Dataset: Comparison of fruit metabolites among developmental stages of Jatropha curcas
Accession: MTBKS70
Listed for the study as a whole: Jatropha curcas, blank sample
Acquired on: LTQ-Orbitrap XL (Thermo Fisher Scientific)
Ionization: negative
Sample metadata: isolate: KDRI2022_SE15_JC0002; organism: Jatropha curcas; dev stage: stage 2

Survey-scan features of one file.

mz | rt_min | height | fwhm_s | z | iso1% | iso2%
527.284 | 40.60 | 3.1e6 | 12 | 1 | 23 | 4
562.313 | 40.63 | 5.0e6 | 13 | 1 | 25 | 3
483.271 | 40.72 | 3.1e7 | 35 | 1 | 23 | 2
967.550 | 40.72 | 1.1e6 | 27 | 1 | 53 | 15
445.222 | 40.72 | 1.0e6 | 12 | 1 | 21 | 3
559.310 | 40.80 | 3.0e6 | 12 | 1 | 28 | 4
415.269 | 40.80 | 1.4e6 | 12 | 1 | 20 | -
311.222 | 41.14 | 7.2e6 | 12 | 1 | 16 | 1
520.266 | 41.19 | 3.9e6 | 17 | 1 | 20 | 2
577.267 | 41.22 | 1.1e7 | 15 | 1 | 28 | 4
699.379 | 41.25 | 2.1e6 | 12 | 1 | 35 | 7
476.277 | 41.33 | 2.0e6 | 12 | 1 | 22 | 3
559.310 | 41.42 | 1.6e6 | 12 | 1 | 31 | 5
291.196 | 41.54 | 3.3e6 | 14 | 1 | 19 | 2
562.313 | 41.54 | 1.2e6 | 16 | 1 | 22 | -
160.956 | 41.57 | 3.5e6 | 89 | - | - | -
311.222 | 41.57 | 1.2e6 | 14 | 1 | 18 | -
162.953 | 41.60 | 2.3e6 | 80 | - | - | -
207.059 | 41.60 | 2.3e6 | 306 | - | - | -
409.235 | 41.66 | 1.5e6 | 37 | - | - | -
293.211 | 41.75 | 8.2e6 | 10 | 1 | 18 | 1
311.222 | 41.92 | 1.8e6 | 12 | 1 | 19 | -
293.211 | 42.04 | 7.5e6 | 11 | 1 | 19 | 1
309.206 | 42.18 | 5.6e6 | 12 | 1 | 18 | 1
291.196 | 42.18 | 2.1e6 | 19 | 1 | 13 | -
179.056 | 42.21 | 1.8e6 | 109 | - | - | -
595.286 | 42.30 | 5.8e6 | 18 | 1 | 27 | 4
160.956 | 42.30 | 3.5e6 | 14 | - | - | -
162.953 | 42.30 | 2.2e6 | 30 | - | - | -
485.274 | 42.42 | 3.8e6 | 11 | 1 | 25 | 3
160.956 | 42.48 | 3.3e6 | 7 | - | - | -
160.956 | 42.60 | 3.5e6 | 7 | - | - | -
207.059 | 42.66 | 2.0e6 | 74 | - | - | -
160.956 | 42.69 | 3.5e6 | 12 | - | - | -
162.953 | 42.83 | 2.4e6 | 21 | - | - | -
485.274 | 43.01 | 3.8e6 | 12 | 1 | 25 | 3
529.300 | 43.04 | 3.0e6 | 12 | 1 | 25 | 5
160.956 | 43.13 | 3.6e6 | 18 | - | - | -
160.956 | 43.42 | 3.6e6 | 25 | - | - | -
225.061 | 43.45 | 1.2e6 | 83 | - | - | -
